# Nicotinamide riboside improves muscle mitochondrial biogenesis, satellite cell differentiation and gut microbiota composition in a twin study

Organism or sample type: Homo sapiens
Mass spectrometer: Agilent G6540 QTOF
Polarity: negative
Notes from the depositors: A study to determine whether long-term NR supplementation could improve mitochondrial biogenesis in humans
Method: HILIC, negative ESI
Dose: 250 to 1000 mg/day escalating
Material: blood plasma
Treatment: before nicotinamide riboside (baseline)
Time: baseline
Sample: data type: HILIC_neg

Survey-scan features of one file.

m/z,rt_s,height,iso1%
675.006,265,9.0e2,-
404.996,265,8.8e2,-
494.985,265,9.9e2,-
587.003,265,9.9e2,-
284.998,265,9.9e2,-
530.998,265,9.8e2,-
487.000,265,9.7e2,-
722.999,265,9.5e2,-
322.991,265,9.3e2,-
735.003,265,9.2e2,-
660.998,265,8.6e2,-
771.005,265,8.5e2,-
416.998,266,1.2e3,-
434.994,266,1.1e3,-
478.996,266,1.0e3,-
538.996,266,9.5e2,-
665.003,266,9.4e2,-
638.996,266,9.3e2,-
506.994,266,9.2e2,-
643.003,266,9.1e2,-
342.984,266,9.0e2,-
360.995,266,8.6e2,-
424.997,266,8.5e2,-
855.010,266,8.3e2,-
240.989,266,8.3e2,-
524.993,266,1.2e3,-
448.999,266,9.8e2,-
461.000,266,9.7e2,-
510.994,266,9.5e2,-
314.997,266,9.4e2,-
306.994,266,9.4e2,-
577.002,266,9.3e2,-
439.000,266,9.2e2,-
1033.988,266,8.6e2,-
620.999,266,8.6e2,-
709.001,266,8.5e2,-
640.996,266,8.2e2,-
647.003,266,8.2e2,-
452.996,267,1.0e3,-
540.997,267,1.0e3,-
526.995,267,9.9e2,-
516.995,267,9.5e2,-
729.002,267,9.5e2,-
544.990,267,9.5e2,-
721.007,267,9.4e2,-
755.002,267,9.1e2,-
705.003,267,8.8e2,-
513.004,267,8.7e2,-
681.001,267,8.6e2,-
563.003,267,8.5e2,-
410.993,267,8.3e2,-
819.007,267,8.1e2,-
440.999,268,1.2e3,-
733.008,268,1.1e3,-
302.993,268,1.0e3,-
460.992,268,9.9e2,-
602.994,268,9.8e2,-
572.992,268,9.5e2,-
532.990,268,8.8e2,-
749.005,268,8.5e2,-
340.999,268,1.1e3,-
619.005,268,9.3e2,-
284.995,268,9.1e2,-
548.998,269,1.1e3,-
466.999,269,9.7e2,-
553.003,269,9.0e2,-
805.007,269,8.8e2,-
569.004,269,8.6e2,-
544.998,269,8.1e2,-
627.002,269,1.1e3,-
654.995,269,9.4e2,-
480.991,269,8.8e2,-
574.995,269,8.7e2,-
474.998,269,8.3e2,-
502.994,270,1.3e3,-
338.993,270,9.7e2,-
591.002,270,9.4e2,-
717.006,270,8.7e2,-
432.999,271,9.1e2,-
965.009,271,8.5e2,-
747.002,271,8.3e2,-
284.998,271,1.2e3,-
414.993,271,9.7e2,-
332.998,271,9.3e2,-
593.001,271,9.2e2,-
564.998,271,8.7e2,-
688.995,271,8.7e2,-
398.998,271,8.7e2,-
723.005,271,8.5e2,-
492.994,271,8.4e2,-
412.999,272,1.1e3,-
350.992,272,1.1e3,-
400.989,272,9.8e2,-
508.993,272,9.5e2,-
430.989,272,9.4e2,-
530.989,272,8.6e2,-
685.010,272,8.6e2,-
504.995,272,8.5e2,-
552.992,272,8.2e2,-
268.987,273,1.3e3,-
